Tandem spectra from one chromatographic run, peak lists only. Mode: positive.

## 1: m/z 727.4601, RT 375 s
727.4642=100
641.3407=11
253.1109=5
86.1034=4
173.0901=4
531.6964=4
215.0229=3
528.8644=3
165.8815=3
267.2128=3
212.1335=3
276.8737=3
419.1913=3
120.0856=3
420.1778=3
473.0914=3
559.2123=3
226.0184=3
312.1191=3
359.1262=3
612.3443=3
163.0353=3

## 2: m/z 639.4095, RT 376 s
639.4106=100
104.1133=3
199.0987=2
636.4618=2
331.1795=2
276.0995=2
504.3466=2
186.0860=2
523.7866=2
552.2852=2
537.1631=2
631.3030=2
304.2241=2
384.9170=2
424.9552=2
444.6626=2
625.8688=2
554.3839=2
597.5504=2
493.8964=2
585.7100=2
375.1903=1

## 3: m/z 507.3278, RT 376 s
507.3288=100
142.0303=11
104.1091=6
193.1989=6
369.3595=6
421.2245=5
292.1189=4
481.1451=4
409.0224=4
481.4617=4
177.1124=4
86.0980=4
120.0714=4
312.9131=4
459.1992=4
252.0876=3
227.0496=3
302.0417=3
315.7798=3
505.3032=3
215.1792=3
411.9016=3

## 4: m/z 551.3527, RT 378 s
551.3552=100
339.2212=5
516.3094=4
271.1494=4
357.2257=4
465.2365=3
401.7521=3
506.9917=3
309.2019=3
321.1669=3
210.0606=3
358.2332=3
396.7670=3
162.1122=2
259.1272=2
374.9096=2
393.7784=2
119.0879=2
154.0814=2
202.1417=2
436.7225=2
497.7886=2

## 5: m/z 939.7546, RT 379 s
639.4878=100
357.2323=44
339.2215=40
640.4908=39
375.2429=21
345.2391=11
321.2113=10
641.4931=9
340.2246=8
358.2347=8
376.2448=3

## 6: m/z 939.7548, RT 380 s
639.4879=100
357.2321=46
339.2218=43
640.4916=39
375.2429=21
345.2387=13
321.2104=10
340.2251=9
358.2354=9
641.4939=9
376.2476=4

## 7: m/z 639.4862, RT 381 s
639.4871=100
339.2213=96
357.2307=81
375.2418=38
321.2131=16
358.2335=11
340.2293=11
341.2299=5
359.2222=5
339.1831=5
322.2127=4
376.2465=3

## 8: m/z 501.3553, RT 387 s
501.3544=100
175.0961=11
241.0065=11
109.1092=10
152.8878=10
311.1850=10
250.9337=9
424.9256=9
221.0987=9
377.1754=8
404.9684=8
475.2119=8
438.9862=8
460.0556=8
267.0435=8
444.5268=8
467.8688=8
149.0462=7
314.9337=7
353.2335=7
395.2120=7
498.2553=7

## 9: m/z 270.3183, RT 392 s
270.3181=100
262.9497=10
162.1155=7
150.0630=7
230.1482=6
251.2009=6
251.1740=6
250.0889=5
141.1295=5
190.9674=5
220.1499=5
222.9444=4
118.9257=4
139.1527=4
142.1535=4

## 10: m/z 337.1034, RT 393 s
337.1039=100
310.0733=11
318.2405=9
168.8686=7
305.1106=7
307.6644=7
180.0972=6
294.6883=6
254.1269=5
317.9880=5
335.1686=5
251.9798=5
87.0490=5
188.9227=5
271.1201=5

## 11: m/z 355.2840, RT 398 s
332.2938=100
117.0727=82
205.0876=82
98.9922=77
95.0192=74
130.0883=74
166.0584=74
292.2672=69
129.0301=67
151.0787=67
109.1046=64
152.0421=64
81.0744=56
264.2724=56
301.1674=56
132.0146=54
297.1718=54
131.0927=51
326.8996=51
338.2861=51
132.0691=49
331.2976=49

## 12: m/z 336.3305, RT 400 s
319.2990=100
336.3321=100
97.1066=90
318.3111=51
263.2298=43
270.8922=41
331.9107=38
110.1102=35
188.0329=35
80.9503=33
238.2247=33
293.1281=32
318.0261=32
222.1502=30
288.9275=30
269.2704=28
123.1190=27
257.1766=27
117.0505=25
277.0602=25
136.9508=24
261.1704=24

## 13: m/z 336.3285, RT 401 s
271.1723=100
219.2095=43
259.1205=42
97.1052=41
289.1331=36
295.1803=36
153.0282=33
153.1322=33
263.1781=32
81.0730=30
121.0646=30
236.1457=30
320.3030=29
305.1421=26
332.9936=25

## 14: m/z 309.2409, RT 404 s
309.2402=100
298.1235=8
257.0682=8
136.0078=7
307.1993=7
232.0914=7
263.1300=6
299.3730=6
230.1604=6
304.2574=6
111.1255=5
79.0598=5
179.1800=5
193.0862=5
212.8766=5
267.2639=4
272.8328=4
307.1481=4
307.2658=4

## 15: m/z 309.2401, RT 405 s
309.2426=100
307.2712=10
249.0799=9
293.8865=8
86.1113=8
285.0293=8
163.1539=7
279.1658=7
230.0372=7
209.1170=7
267.0657=6
289.0470=6
154.0229=6
303.1892=6
163.1135=5
261.2801=5
165.0991=5
181.1265=5
174.9197=5
293.2842=4
180.0892=4
154.9361=4

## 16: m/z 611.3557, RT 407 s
611.3591=100
144.0885=7
310.2544=6
457.0991=6
135.1183=5
459.1722=5
526.9605=5
534.9965=5
159.1166=5
146.0498=4
574.9642=4
140.0711=4
223.9837=4
567.1633=4
586.2032=4
429.3194=4
537.2580=4
137.1378=4
331.2161=4
394.8516=4
553.2640=4
421.0580=4

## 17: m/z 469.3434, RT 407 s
383.2193=100
115.0398=91
396.2145=86
466.3325=86
286.2450=77
294.3190=74
95.0902=67
221.8635=63
342.2141=63
407.0760=63
418.3323=63
467.7907=63
163.1434=61
213.1629=61
260.0968=61
117.0752=58
384.3480=58
423.2117=58
109.1059=56
422.1197=53
140.0719=51
286.0294=51

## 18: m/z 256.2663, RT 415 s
256.2672=100
139.0859=11
89.0833=9
162.1144=9
210.9666=8
136.9345=7
150.1079=7
211.1399=6
206.1992=5
168.9901=5
238.2060=4

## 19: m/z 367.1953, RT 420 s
367.1967=100
237.0812=11
145.0365=8
365.1326=7
227.0542=6
264.2827=6
175.9997=6
115.0917=5
197.1851=5
169.0606=5
249.0851=5
254.0876=5
240.0631=4
209.0901=4
259.2476=4
365.3612=4
131.0896=4
136.0446=4
193.0524=4
201.0827=4
291.2599=4
233.2266=4

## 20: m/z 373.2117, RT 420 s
373.2082=100
169.1474=6
191.1105=5
227.1322=5
213.1520=5
326.2930=5
212.0473=4
215.9930=4
109.1044=4
201.1040=4
313.2153=4
215.0438=4
324.2481=4
358.3098=4
150.0059=3
340.1773=3
371.2269=3
223.0611=3
243.9326=3
328.0533=3
342.0695=3

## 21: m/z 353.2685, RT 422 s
353.2653=100
351.2337=28
331.3195=13
184.0736=11
97.1061=8
86.1019=5
231.1168=5
158.9739=5
291.2349=5
349.3254=5
333.2861=4
217.0348=4
110.0559=4
117.0753=4
139.0814=4
338.3416=4
346.2547=4
213.0384=3
307.3045=3
193.0842=3
313.2826=3
327.6840=3

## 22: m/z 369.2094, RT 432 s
369.2119=100
119.0911=35
179.1129=29
350.9798=29
131.9949=27
236.9864=27
231.0747=26
339.1985=26
79.0576=25
85.0805=25
124.0956=25
307.0008=23
349.0874=23
188.0492=21
310.1800=21
132.0135=20
161.1330=20
222.2301=20
205.1866=19
238.9391=19
329.0530=19
327.2939=18

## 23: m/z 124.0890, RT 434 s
124.0912=100
116.9678=5

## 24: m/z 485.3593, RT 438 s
485.3583=100
348.2111=9
226.9505=8
461.5409=7
133.0826=7
137.0654=6
296.1943=6
310.2619=6
403.2757=6
162.1247=6
310.3098=6
379.1202=6
469.3709=6
190.9603=6
279.1524=6
163.0810=5
462.9763=5
350.2997=5
395.2031=5
439.3560=5
407.4959=5
199.8626=5

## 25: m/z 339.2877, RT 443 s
339.2854=100
337.1026=39
337.2793=17
90.9832=7
173.9861=5
232.0801=5
114.0919=4
290.8827=4
323.2684=4
263.2663=4
189.0053=3
193.1916=3
325.2876=3
85.1034=3
140.0730=3
321.3165=3
298.2688=3

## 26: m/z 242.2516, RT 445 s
242.2495=100
129.9668=9
205.1152=6
88.8606=5
97.1023=5
145.0556=5

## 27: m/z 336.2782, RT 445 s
336.2773=100
213.1380=62
334.1865=45
93.0639=43
75.0497=42
224.1678=42
331.2235=42
334.2966=42
308.9001=41
327.7665=36
299.2228=35
177.0100=34
128.9903=32
289.1032=31
196.8655=28
200.9528=24
167.1476=22

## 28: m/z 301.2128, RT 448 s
301.2136=100
258.2524=33
259.2532=10
240.2433=8
257.2444=6
85.1053=6
95.0858=4
276.2538=4
83.0926=3
109.0997=3
98.1039=2
239.2514=2
275.2628=2
137.1020=2
147.1218=2
199.1669=2
253.0943=2
196.0779=2
277.2751=2
283.2926=2
161.1272=1
260.2622=1

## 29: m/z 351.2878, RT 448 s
351.2882=100
347.1888=2
247.9390=1
151.1593=1
269.2173=1
150.9782=1
247.2473=1
349.1838=1
331.3006=1
149.1299=1
149.1045=1
312.2621=1
95.0215=1
159.1298=1
264.2740=1
289.2397=1
79.0229=1
331.2212=1
237.1131=1
273.0284=1
313.1528=1
161.1276=1

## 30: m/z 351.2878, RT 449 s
351.2874=100
184.0763=2
174.9983=2
349.2337=2
233.0798=2
279.2777=2
203.0238=1
290.2541=1
343.1974=1
195.0707=1
349.2751=1
147.0811=1
348.3004=1
284.8383=1
298.9621=1

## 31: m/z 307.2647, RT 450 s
307.2673=100
289.2519=92
109.1068=50
271.2415=48
137.1351=41
123.1223=39
95.0893=34
121.1050=31
133.1051=28
237.1872=28
272.2513=27
81.0748=26
290.2585=25
111.1204=23
195.1415=20
207.1726=20
167.1116=19
205.2049=18
197.1526=18
251.1948=17
137.0983=17
223.1691=16

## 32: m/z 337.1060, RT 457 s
337.1064=100
335.1793=13
140.1567=10
164.8676=9
189.0069=9
162.9697=8
268.9729=7
199.0149=7
304.3141=7
296.1546=6
283.1046=5

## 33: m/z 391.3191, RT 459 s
391.3209=100
389.3018=17
85.0361=7
286.7951=5
217.1929=4
356.7867=3
178.0530=3
137.1287=3
81.0736=3
152.0717=3
161.0854=3
297.0832=3
333.2096=3
125.0140=2
199.1502=2
192.9703=2

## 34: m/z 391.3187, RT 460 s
391.3231=100
389.2986=28
372.2764=12
380.2657=10
123.1246=9
375.3320=9
385.3359=9
339.2085=8
371.2593=8
97.1072=7
349.1913=7
161.9975=7
329.1831=7
178.0544=7
313.1300=6
350.9441=6
229.1251=6
237.0238=6

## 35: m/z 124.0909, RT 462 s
124.0904=100
116.9828=6
115.9675=5

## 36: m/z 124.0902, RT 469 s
124.0919=100
116.9774=7
119.9660=3

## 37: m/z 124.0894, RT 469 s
124.0905=100
119.3320=8

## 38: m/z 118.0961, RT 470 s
94.9509=100
76.9394=45
104.9410=31
112.9576=28

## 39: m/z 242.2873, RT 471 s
242.2860=100
184.8911=10
183.0775=5

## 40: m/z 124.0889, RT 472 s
124.0900=100
107.0616=4

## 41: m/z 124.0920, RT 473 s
124.0906=100
83.0679=3
115.9603=2

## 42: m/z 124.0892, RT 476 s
124.0908=100
84.0625=6

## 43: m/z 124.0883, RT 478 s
124.0901=100
115.9703=5
84.0493=5

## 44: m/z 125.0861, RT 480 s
83.0649=100
115.9652=83
116.9792=56

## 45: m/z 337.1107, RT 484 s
324.3553=100
244.1440=73
79.0211=64
162.1180=55
219.0779=48
276.8682=45
335.1020=45
262.0894=43
163.1393=41
274.8993=41

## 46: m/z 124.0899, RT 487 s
124.0905=100
80.0565=3

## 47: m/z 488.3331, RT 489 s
488.3356=100
303.8804=11
240.9864=9
363.2057=8
82.9489=8
485.3404=7
90.9850=7
184.9813=7
442.7237=6
308.8368=6
428.2317=6
370.3397=5
287.1423=5
352.9044=5
351.1848=5

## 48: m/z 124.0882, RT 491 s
124.0910=100
124.0465=6
123.0934=5
123.9686=3
123.0698=3

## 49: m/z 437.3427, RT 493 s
437.3414=100
231.1433=12
355.2638=11
367.2545=9
231.1984=8
243.1390=7
165.1680=7
176.1562=7
207.1409=7
245.1450=6
410.3432=6
115.0526=6
121.1046=6
320.8775=6
143.0876=6
144.0646=6
285.1938=6
299.2662=6
391.1988=6
199.0044=5
210.2239=5
232.1438=5

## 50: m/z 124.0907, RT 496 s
124.0909=100
76.0629=5
116.9492=2
116.9778=2

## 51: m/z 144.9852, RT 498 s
121.9694=100
144.9856=46
131.9674=15
104.0491=8
122.9739=5
135.9707=5

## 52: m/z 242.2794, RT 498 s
142.9405=100
176.9163=88
200.9614=88
149.0976=69
98.1100=66
184.8879=50

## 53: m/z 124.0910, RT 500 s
124.0909=100
83.0619=1

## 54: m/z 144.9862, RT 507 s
121.9705=100
144.9839=14
123.9703=13
131.9637=12
103.9634=4
104.0517=4
88.0788=4
86.0874=3

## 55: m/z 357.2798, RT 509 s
357.2780=100
121.1067=21
355.2872=19
147.1196=18
300.2932=16
167.1125=14
216.1811=14
81.0737=12
195.1397=11
247.1700=11
229.2029=11
163.1526=10
355.1747=9
97.1045=8
83.0891=8
110.0748=8
215.1783=8
111.1065=8
236.1691=8
315.3414=7
135.1189=7
233.1499=7

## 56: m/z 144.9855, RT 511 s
121.9702=100
144.9833=28
117.9834=11
121.9488=11
131.9682=8
131.9083=6
122.9650=5
117.9630=5
133.9778=5

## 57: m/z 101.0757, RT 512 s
101.0767=100
98.0113=7

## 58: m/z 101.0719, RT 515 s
101.0733=100
83.0305=8
83.0504=5

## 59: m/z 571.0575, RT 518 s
571.0534=100
568.5626=56
300.0105=15
184.8893=14
346.7870=14
500.9951=14
447.7361=13
434.7851=12
270.2816=11
318.2682=11
282.2784=10
300.2864=10
568.4915=10
320.8573=10
404.9088=10
451.7061=10
534.5205=10
569.3878=10
226.9573=9
348.2069=9
371.2445=9
568.2107=9

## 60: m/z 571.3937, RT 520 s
568.5650=100
571.3901=72
569.5763=26
301.3001=24
186.1319=20
157.1095=15
90.0580=14
282.2887=14
284.3094=13
200.9571=13
142.9048=12
488.5096=12
336.9345=12
468.3267=12
336.8512=11
437.1790=11
568.8981=11
226.9509=11
285.8242=11
312.3259=10
456.8122=10
492.6583=10

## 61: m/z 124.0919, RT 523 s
124.0906=100
115.9683=1
83.0620=1

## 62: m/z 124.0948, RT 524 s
115.9655=100
84.0609=46
83.0682=35

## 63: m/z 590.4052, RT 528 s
587.5518=100
588.5527=72
590.3976=61
588.3880=20
284.8173=18
343.1650=16
252.8746=11
245.9404=9
352.8032=7
385.7847=7
329.1221=6
388.8632=6
173.0973=6
267.1497=6
152.1901=6
252.2703=6
342.7606=6
587.3229=6
158.1891=5
344.1721=5
476.1969=5
588.8568=5

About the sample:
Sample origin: Homo sapiens
Mass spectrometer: impact
Material: feces
Clinical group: healthy
Method: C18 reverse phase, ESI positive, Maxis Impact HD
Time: day 0
Extract: ethanol-water (9:1)
Study: Malawi Legume Study
Tags: Stool, metabolomics
MassIVE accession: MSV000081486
